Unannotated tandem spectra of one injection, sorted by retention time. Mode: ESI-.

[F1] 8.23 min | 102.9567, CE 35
large [15-100%]	50.6179 50.7312 59.1325 59.1987

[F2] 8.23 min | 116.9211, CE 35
large [15-100%]	99.9251
small [0-15%]	100.9252

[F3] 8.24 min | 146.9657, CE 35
large [15-100%]	61.9878 102.9313 102.9373
small [0-15%]	55.0061 84.9301 89.9793 102.9480

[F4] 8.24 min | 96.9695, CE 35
large [15-100%]	78.9585 79.9568
small [0-15%]	69.2462

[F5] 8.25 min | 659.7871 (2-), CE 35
large [15-100%]	129.0662 650.7776 659.7828
small [0-15%]	73.3084 87.0558 96.0085 113.0713 127.0505 164.0708 173.4602 173.4699 181.0972 222.1230 224.1393 240.1343 257.6185 277.1655 339.1658 352.1494 400.6491 409.6545 469.2378 516.2451 545.7427 635.7739 641.7746 651.2799 832.3143

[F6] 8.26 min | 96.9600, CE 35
large [15-100%]	78.9585 79.9568 96.9595

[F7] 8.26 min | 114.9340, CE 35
large [15-100%]	97.9307 114.9333
small [0-15%]	70.0957 84.9808

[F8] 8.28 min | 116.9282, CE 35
large [15-100%]	99.9252 116.9278
small [0-15%]	100.9253

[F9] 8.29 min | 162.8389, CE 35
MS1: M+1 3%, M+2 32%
large [15-100%]	162.8382
small [0-15%]	53.0743 63.0139 91.0545 94.9243

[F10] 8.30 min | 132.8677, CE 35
large [15-100%]	100.9330 102.9313 115.9199 132.8670
small [0-15%]	99.9252 102.9371

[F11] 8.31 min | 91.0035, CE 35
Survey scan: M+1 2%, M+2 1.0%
large [15-100%]	57.0135 71.9362 72.0824

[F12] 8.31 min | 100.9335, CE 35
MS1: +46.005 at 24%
large [15-100%]	51.9719 52.5801 53.2168 62.1347 74.6123 75.1526 75.2282 79.1621 86.6684 93.9082 97.2417 100.9327

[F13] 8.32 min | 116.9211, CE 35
large [15-100%]	99.9251
small [0-15%]	100.9253

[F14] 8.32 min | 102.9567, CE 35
large [15-100%]	56.4665 63.2650 84.1686 86.9140 94.6295 95.7373

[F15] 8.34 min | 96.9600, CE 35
large [15-100%]	78.9585 79.9567 96.9595

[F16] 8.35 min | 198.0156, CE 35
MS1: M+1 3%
large [15-100%]	160.8412 162.8382 181.0117 198.0146
small [0-15%]	70.9085 91.9115 107.9064 108.9345 124.0067 138.0186 168.0166

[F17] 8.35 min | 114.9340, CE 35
large [15-100%]	97.9306 114.9333
small [0-15%]	55.8974 56.9551 110.8594

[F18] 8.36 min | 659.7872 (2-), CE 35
large [15-100%]	129.0660 173.4655 650.7757 659.7808
small [0-15%]	52.4270 56.7602 70.6698 72.0005 84.4184 130.0865 147.3902 150.2594 181.0968 254.8837 313.9406 352.1498 472.4094 565.9069 581.1578 654.9180 938.7378

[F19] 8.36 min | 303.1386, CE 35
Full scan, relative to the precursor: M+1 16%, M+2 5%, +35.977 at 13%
large [15-100%]	63.9836 130.0864 135.0299 153.2021 160.0929 267.0717 295.8511 303.1376

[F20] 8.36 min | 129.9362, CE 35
large [15-100%]	61.9879 88.0397
small [0-15%]	57.9391 67.9345

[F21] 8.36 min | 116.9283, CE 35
large [15-100%]	99.9251 116.9277
small [0-15%]	100.9253

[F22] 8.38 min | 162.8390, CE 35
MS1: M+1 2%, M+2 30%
large [15-100%]	162.8381
small [0-15%]	90.9420 91.0546 94.9242 119.0494 152.9461

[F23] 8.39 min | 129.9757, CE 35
large [15-100%]	61.9878 88.0398
small [0-15%]	91.0193

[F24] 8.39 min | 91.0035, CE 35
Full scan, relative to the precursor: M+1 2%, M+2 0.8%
large [15-100%]	58.3656 58.8660 65.0915 66.2326 68.2537 68.3965 84.0093 89.1789

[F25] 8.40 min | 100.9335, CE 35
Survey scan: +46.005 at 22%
large [15-100%]	54.6451 56.3425 82.5687 89.6163

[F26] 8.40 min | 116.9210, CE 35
large [15-100%]	99.9251
small [0-15%]	100.9253

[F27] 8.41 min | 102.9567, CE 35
large [15-100%]	50.5159 59.3878 67.0880 68.4092 74.9611

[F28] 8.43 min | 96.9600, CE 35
large [15-100%]	78.9584 79.9568 96.9595

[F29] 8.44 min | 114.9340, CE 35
large [15-100%]	97.9307 114.9333
small [0-15%]	58.4591 60.0156 62.1042 64.1339 77.3644 80.2420

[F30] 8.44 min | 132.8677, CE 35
large [15-100%]	100.9329 102.9313 115.9199 132.8670
small [0-15%]	99.9251 102.9371

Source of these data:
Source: Homo sapiens
MS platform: Thermo Fusion Tribrid Orbitrap
Study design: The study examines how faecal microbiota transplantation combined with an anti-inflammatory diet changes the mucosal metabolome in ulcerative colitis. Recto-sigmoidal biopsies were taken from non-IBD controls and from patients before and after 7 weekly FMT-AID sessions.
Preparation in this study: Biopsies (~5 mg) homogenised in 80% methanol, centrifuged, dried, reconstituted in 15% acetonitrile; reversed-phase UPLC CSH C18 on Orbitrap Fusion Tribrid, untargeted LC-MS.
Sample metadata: material: colon biopsy; clinical group: ulcerative colitis; treatment: before FMT-AID; factor: Pre-FMT
Data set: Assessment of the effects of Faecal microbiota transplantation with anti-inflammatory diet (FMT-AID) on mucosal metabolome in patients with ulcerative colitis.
